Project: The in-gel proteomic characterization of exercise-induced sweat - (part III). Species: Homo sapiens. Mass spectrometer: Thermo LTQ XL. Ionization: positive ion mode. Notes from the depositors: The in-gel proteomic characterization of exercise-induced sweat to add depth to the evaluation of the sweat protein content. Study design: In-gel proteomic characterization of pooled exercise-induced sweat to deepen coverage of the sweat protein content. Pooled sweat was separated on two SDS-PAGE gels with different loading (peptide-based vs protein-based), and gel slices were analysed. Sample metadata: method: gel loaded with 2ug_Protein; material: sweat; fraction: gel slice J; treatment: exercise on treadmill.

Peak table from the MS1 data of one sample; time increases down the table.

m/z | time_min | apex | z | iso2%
415.035 | 54.09 | 2.7e4 | - | -
1000.494 | 54.09 | 1.6e4 | - | -
1458.998 | 54.09 | 8.3e3 | - | -
429.087 | 54.22 | 5.2e4 | - | -
812.795 | 54.22 | 2.9e4 | - | -
976.153 | 54.22 | 1.7e4 | 2 | -
1685.400 | 54.22 | 1.6e4 | - | -
704.368 | 54.22 | 1.1e4 | - | -
1677.738 | 54.35 | 6.1e4 | - | -
1222.045 | 54.35 | 1.9e4 | - | -
963.792 | 54.35 | 1.6e4 | - | -
990.490 | 54.35 | 1.4e4 | - | -
816.195 | 54.35 | 1.3e4 | - | -
1420.230 | 54.35 | 1.0e4 | - | -
683.849 | 54.35 | 9.5e3 | - | -
1153.856 | 54.35 | 9.2e3 | - | -
386.193 | 54.35 | 9.0e3 | - | -
504.105 | 54.35 | 8.9e3 | - | -
1019.818 | 54.35 | 6.6e3 | - | -
929.982 | 54.48 | 1.2e4 | - | -
446.144 | 54.48 | 8.9e3 | - | -
677.498 | 54.75 | 1.6e4 | - | -
863.253 | 54.75 | 1.4e4 | - | -
976.990 | 54.88 | 1.9e4 | - | -
483.229 | 54.88 | 1.4e4 | - | -
990.156 | 54.88 | 1.1e4 | - | -
953.479 | 54.88 | 9.2e3 | - | -
948.146 | 54.88 | 9.2e3 | - | -
883.462 | 55.01 | 2.2e4 | - | -
924.289 | 55.01 | 1.7e4 | - | -
771.575 | 55.01 | 1.7e4 | - | -
1015.493 | 55.01 | 1.3e4 | - | -
1423.115 | 55.01 | 1.3e4 | - | -
1536.798 | 55.01 | 9.3e3 | - | -
412.185 | 55.01 | 8.9e3 | - | -
1352.712 | 55.01 | 8.9e3 | - | -
542.328 | 55.01 | 7.9e3 | - | -
950.159 | 55.13 | 1.5e4 | - | -
1185.784 | 55.13 | 1.2e4 | - | -
925.814 | 55.13 | 1.1e4 | - | -
